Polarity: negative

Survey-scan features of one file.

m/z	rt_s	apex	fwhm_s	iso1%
229.036	472	6.7e4	15	-
158.023	472	6.2e4	14	-
127.040	472	5.8e4	20	-
141.031	472	5.3e4	18	-
404.065	472	5.0e4	26	-
180.990	472	4.3e4	8	-
468.105	473	3.7e5	12	-
135.945	473	1.3e5	42	-
402.062	473	1.2e5	51	-
91.022	473	1.0e5	31	-
145.009	473	8.6e4	33	-
403.062	473	8.6e4	17	-
152.981	473	6.2e4	34	-
137.941	473	5.5e4	39	-
101.036	473	4.9e4	24	-
402.030	473	4.8e4	13	-
112.988	475	5.3e5	15	-
376.101	475	1.8e5	17	-
424.064	475	1.5e5	31	-
84.009	475	1.1e5	31	-
131.035	475	9.2e4	43	-
308.063	475	7.3e4	16	-
292.068	475	4.6e4	18	-
239.141	475	4.4e4	15	-
115.059	475	4.2e4	11	-
467.068	475	4.2e4	5	-
423.041	476	7.6e4	16	-
305.016	476	6.8e4	24	-
231.051	476	4.7e4	9	-
341.014	477	4.3e4	12	-
218.031	478	2.6e5	54	-
219.176	478	2.4e5	51	-
441.090	478	1.6e5	39	-
386.035	478	1.3e5	15	-
387.019	478	1.3e5	18	27
384.982	478	5.8e4	15	-
191.090	478	5.8e4	24	-
211.035	478	5.1e4	16	-
396.046	478	4.3e4	18	-
380.037	478	4.3e4	10	-
371.048	479	2.9e5	17	-
408.060	479	2.8e5	16	14
419.068	479	2.5e5	62	16
427.054	479	2.2e5	25	-
426.071	479	1.9e5	10	23
382.064	479	1.3e5	28	-
397.044	479	1.2e5	18	-
351.022	479	1.0e5	12	-
389.057	479	9.0e4	15	-
443.014	479	4.7e4	12	-
72.993	479	2.1e5	10	-
158.994	479	1.8e5	45	-
325.019	479	1.1e5	15	-
86.025	479	1.0e5	52	-
191.011	479	9.4e4	13	-
173.025	479	8.3e4	6	-
565.008	479	6.1e4	10	-
326.022	479	4.8e4	12	-
389.038	479	4.5e4	10	-
235.046	479	4.5e4	4	-
127.999	481	1.7e5	46	-
406.994	481	1.4e5	12	-
286.026	481	1.2e5	9	-
443.067	481	1.1e5	22	-
387.038	481	9.8e4	12	-
370.012	481	8.8e4	13	-
263.041	481	7.5e4	6	-
388.983	481	7.4e4	12	-
422.004	481	6.2e4	15	-
467.086	481	5.6e4	12	-
428.058	481	4.7e4	7	-
262.029	481	4.2e4	7	-
388.034	482	2.4e5	12	-
164.039	482	2.3e5	12	-
170.053	482	1.7e5	12	-
276.041	482	1.2e5	10	-
327.018	482	1.1e5	10	-
149.034	482	8.3e4	19	-
407.028	482	8.1e4	12	-
100.986	482	7.8e4	46	-
301.038	482	7.2e4	4	-
81.046	482	6.9e4	37	-
266.999	482	6.4e4	10	-
377.018	482	4.8e4	6	-
582.035	482	4.7e4	3	-
370.985	482	4.7e4	3	-
331.068	482	4.2e4	10	-
323.044	483	4.8e5	17	12
261.026	483	4.1e5	13	-
287.022	483	3.8e5	9	15
355.012	483	3.6e5	9	-
390.049	483	3.1e5	12	26
379.034	483	3.0e5	15	-
361.023	483	2.9e5	9	-
289.038	483	2.5e5	15	-
353.038	483	2.1e5	16	-
372.027	483	1.9e5	10	-
399.043	483	9.2e4	13	-
348.039	483	8.6e4	10	-
335.027	483	8.1e4	16	-
397.009	483	6.7e4	10	-
333.063	483	6.2e4	16	-
343.013	483	6.1e4	9	-
359.043	483	4.3e4	9	-
362.042	484	4.5e5	9	-
207.015	484	3.6e5	10	-
409.080	484	3.2e5	11	-
380.052	484	3.2e5	7	-
380.065	484	2.7e5	12	26
162.041	484	2.6e5	43	-
334.059	484	2.3e5	12	20
76.970	484	2.1e5	37	-
147.019	484	1.5e5	52	-
250.987	484	1.5e5	13	-
158.010	484	1.3e5	15	-
307.031	484	1.3e5	19	-
360.027	484	1.1e5	6	-
378.037	484	1.1e5	6	-
95.980	484	1.1e5	39	-
372.039	484	9.8e4	9	-
372.972	484	9.7e4	18	-
425.004	484	9.6e4	12	-
343.031	484	9.5e4	15	-
379.069	484	7.4e4	10	-
361.059	484	7.3e4	12	-
313.005	484	6.4e4	19	-
441.051	484	5.7e4	36	-
346.059	484	5.0e4	6	-
527.107	484	4.9e4	13	-
341.037	484	4.6e4	12	-
433.044	484	4.5e4	6	-
425.039	484	4.3e4	6	-
399.938	485	4.2e5	13	16
287.053	485	4.1e5	12	12
403.557	485	3.9e5	7	-
277.038	485	3.9e5	10	-
83.014	485	3.8e5	19	-
808.125	485	3.3e5	15	28
204.015	485	3.3e5	15	-
210.034	485	2.7e5	36	-
164.981	485	2.7e5	15	-
433.080	485	2.6e5	9	27
204.999	485	2.5e5	16	-
381.032	485	2.4e5	20	-
100.988	485	2.0e5	15	-
378.998	485	2.0e5	10	-
179.020	485	1.9e5	25	-
333.028	485	1.7e5	6	-
362.054	485	1.7e5	13	-
350.073	485	1.7e5	13	-
405.030	485	1.4e5	16	35
86.001	485	1.4e5	12	-
174.005	485	1.3e5	13	-
118.999	485	1.3e5	21	-
217.017	485	1.3e5	15	-
338.045	485	1.2e5	27	-
162.970	485	1.2e5	9	-
354.016	485	1.1e5	7	-
288.050	485	1.1e5	9	-
188.020	485	1.0e5	22	-
389.018	485	9.9e4	7	-
291.053	485	8.8e4	9	-
256.237	485	8.6e4	16	-
356.016	485	8.3e4	7	-
132.030	485	8.1e4	12	-
254.698	485	7.7e4	4	-
408.083	485	7.4e4	9	-
349.023	485	7.0e4	12	-
383.066	485	6.2e4	12	-
172.002	485	6.2e4	7	-
228.999	485	6.1e4	6	-
415.020	485	5.9e4	6	-
537.091	485	5.5e4	4	-
451.000	485	5.4e4	10	-
372.051	485	5.3e4	10	-
396.069	485	4.7e4	12	-
494.970	485	4.3e4	10	-
389.986	485	4.2e4	6	-
359.024	486	1.5e5	10	-
384.098	486	6.2e4	13	-
278.089	486	4.8e4	7	-
162.013	487	9.3e4	24	-
404.554	487	8.9e4	10	-
432.084	487	7.7e4	9	-
141.020	487	6.7e4	7	-
442.091	487	4.8e4	7	-
244.939	487	4.7e4	4	-
241.218	487	4.6e4	6	-
350.043	488	1.2e5	18	-
172.999	488	3.2e5	18	-
163.080	488	1.4e5	7	-
185.112	488	1.1e5	42	-
315.034	488	8.1e4	10	-
345.011	488	7.6e4	6	-
155.002	488	6.4e4	6	-
456.976	488	6.2e4	9	-
367.033	488	6.1e4	4	-
294.084	488	5.7e4	4	-
318.065	488	4.3e4	4	-
352.058	489	3.9e5	15	-
263.058	490	4.4e5	11	-
351.003	490	4.0e5	6	12
112.988	490	3.9e5	18	-
367.070	490	3.4e5	10	13
337.058	490	3.3e5	5	22
349.059	490	3.3e5	37	-
310.050	490	3.1e5	12	20
133.015	490	2.6e5	21	-
248.046	490	2.6e5	7	-
373.063	490	2.4e5	15	-
270.946	490	2.3e5	7	-
172.997	490	2.2e5	13	-
88.988	490	2.0e5	58	-
321.028	490	1.7e5	7	-
239.004	490	1.5e5	6	-
377.035	490	1.3e5	13	-
84.009	490	1.2e5	7	-
573.955	490	1.2e5	12	42
96.978	490	1.2e5	9	-
395.046	490	1.1e5	13	-
288.041	490	1.1e5	6	-
374.114	490	1.0e5	15	-
366.074	490	9.4e4	9	-
365.054	490	9.4e4	10	-
402.109	490	8.7e4	19	-
370.063	490	7.8e4	4	-
347.043	490	7.3e4	9	-
245.078	490	7.1e4	4	-
247.027	490	6.9e4	4	-
459.100	490	6.0e4	4	-
410.084	490	5.6e4	6	-
267.073	490	5.5e4	4	-
332.044	490	5.5e4	6	-
325.059	490	5.4e4	9	-
357.068	490	5.3e4	6	-
361.070	490	5.1e4	3	-
238.008	490	4.4e4	4	-
339.075	491	5.3e5	8	15
101.005	491	4.8e5	6	-
356.056	491	3.4e5	11	20
278.933	491	3.3e5	6	-
331.029	491	2.6e5	6	-
165.020	491	2.3e5	43	-
272.944	491	2.1e5	13	-
160.026	491	1.9e5	16	-
357.031	491	1.9e5	6	-
123.902	491	1.6e5	9	-
238.979	491	1.5e5	7	-
338.078	491	1.4e5	6	-
288.976	491	1.4e5	4	-
428.981	491	1.1e5	6	-
394.977	491	9.6e4	4	-
261.942	491	7.9e4	16	-
329.062	491	7.7e4	18	-
224.941	491	7.5e4	3	-
336.063	491	7.4e4	6	-
323.027	491	7.3e4	13	-
354.069	491	7.2e4	4	-
425.094	491	6.7e4	9	-
233.155	491	6.5e4	3	-
389.953	491	6.0e4	7	-
365.014	491	5.8e4	7	-
293.069	491	5.7e4	7	-
497.024	492	1.5e5	6	-
394.069	492	9.4e4	18	-
418.997	492	8.6e4	11	-
507.009	492	5.2e4	7	-
279.178	493	4.4e5	6	-
157.012	493	2.7e5	6	-
278.073	494	4.3e5	10	-
279.019	494	1.9e5	3	-
361.958	494	1.7e5	10	-
439.036	494	1.2e5	4	-
423.040	494	1.1e5	3	-
321.045	495	5.7e5	13	-
349.040	495	3.4e5	14	-
308.067	496	5.5e5	9	-
432.053	496	5.5e5	10	-
323.008	496	3.6e5	11	-
315.028	496	2.5e5	12	-
278.070	496	2.3e5	7	-
487.040	496	1.7e5	12	-
407.064	496	1.5e5	3	-
469.030	497	3.3e5	9	15
278.926	497	3.0e5	12	8
277.933	497	1.9e5	6	-
280.049	497	1.5e5	15	-
332.993	497	1.3e5	12	-
279.083	497	1.3e5	12	-
423.077	497	1.1e5	9	-
392.065	497	1.9e5	10	-
345.068	497	1.9e5	6	-
297.010	498	9.3e4	10	-
541.064	498	8.3e4	7	-
433.056	498	7.4e4	10	-
381.086	498	6.0e4	13	-
282.061	498	5.3e5	9	-
279.033	498	5.3e5	13	-
278.042	498	4.3e5	10	-
346.119	498	3.5e5	14	-
309.024	498	3.5e5	7	-
296.016	498	2.8e5	9	-
277.057	498	2.4e5	4	-
429.075	498	2.1e5	9	-
321.064	498	1.9e5	12	-
369.013	500	2.6e5	4	-
362.054	500	2.3e5	4	-
73.029	500	2.0e5	31	-
391.069	500	1.6e5	4	-
363.075	501	5.0e4	15	-
367.051	501	4.3e4	10	-
248.974	501	3.3e5	4	-
72.993	501	3.2e5	10	-
424.063	501	2.0e5	4	-
237.125	501	1.8e5	6	-
330.047	501	1.4e5	4	-
280.040	503	7.8e4	16	-
505.051	503	5.7e4	10	-
310.079	503	2.5e5	3	-
288.976	503	1.3e5	4	-
392.002	503	1.3e5	6	-
437.074	504	1.4e5	10	-
287.039	504	6.8e4	19	-
451.070	504	4.4e4	15	-
297.047	504	2.4e5	7	-
279.102	504	1.2e5	4	-
192.989	506	4.2e5	9	-
441.035	506	3.9e5	9	-
229.998	506	1.6e5	6	-
357.031	506	1.3e5	4	-
326.074	506	1.2e5	12	-
394.080	506	1.1e5	3	-
304.037	506	1.0e5	3	-
302.052	506	9.8e4	4	-
73.029	507	2.6e5	19	-
303.034	507	2.5e5	7	-
442.038	508	4.2e4	10	-
283.056	509	4.8e5	12	-
228.010	509	2.9e5	25	-
419.069	509	1.6e5	4	-
224.941	509	1.5e5	4	-
239.004	509	1.4e5	4	-
291.053	509	1.3e5	7	-
229.000	509	1.3e5	3	-
294.983	509	1.2e5	4	-
320.044	509	1.0e5	4	-
367.016	510	7.0e4	15	-
329.016	510	5.7e4	9	-
358.041	510	4.5e4	9	-
160.842	510	5.1e5	4	-
217.036	510	5.1e5	9	-
245.078	510	4.6e5	12	-
162.840	510	3.5e5	6	-
307.031	510	3.3e5	19	-
244.023	510	3.2e5	12	-
269.880	510	3.2e5	4	-
248.974	510	3.1e5	7	-
86.001	510	3.1e5	7	-
317.068	510	2.2e5	11	-
226.939	510	1.6e5	7	-
358.016	510	1.6e5	6	-
279.173	510	1.5e5	4	-
359.024	510	1.5e5	12	-
389.102	510	1.4e5	4	-
363.057	510	1.3e5	4	-
311.052	510	1.3e5	4	-
248.055	510	1.2e5	7	-
384.079	510	1.1e5	4	-
345.028	511	2.9e5	9	10
271.876	511	1.6e5	12	-
291.019	511	5.5e4	9	-
291.050	511	4.9e4	12	-
293.041	512	5.2e5	9	5
249.026	512	3.7e5	12	-
350.054	512	3.6e5	11	-
322.047	512	3.4e5	13	-
299.022	512	3.3e5	7	-
222.992	512	3.0e5	9	-
144.003	512	2.7e5	6	-
312.011	512	2.2e5	4	-
344.032	512	1.8e5	6	-
366.068	512	1.7e5	10	-
333.028	512	1.5e5	4	-
316.037	512	1.4e5	28	-
330.047	512	1.3e5	4	-
298.027	512	1.3e5	4	-
152.996	513	4.7e5	16	-
214.013	513	3.4e5	10	-
246.058	513	2.1e5	19	-
362.054	513	2.0e5	9	-
374.054	513	1.5e5	4	-
405.086	513	1.4e5	4	-
278.046	513	1.2e5	9	-
246.020	513	1.2e5	10	-
296.015	513	1.1e5	4	-
379.034	513	1.0e5	9	-
336.047	515	3.8e5	9	-
215.033	515	3.4e5	15	-
391.033	515	3.3e5	16	8
320.063	515	2.4e5	18	-
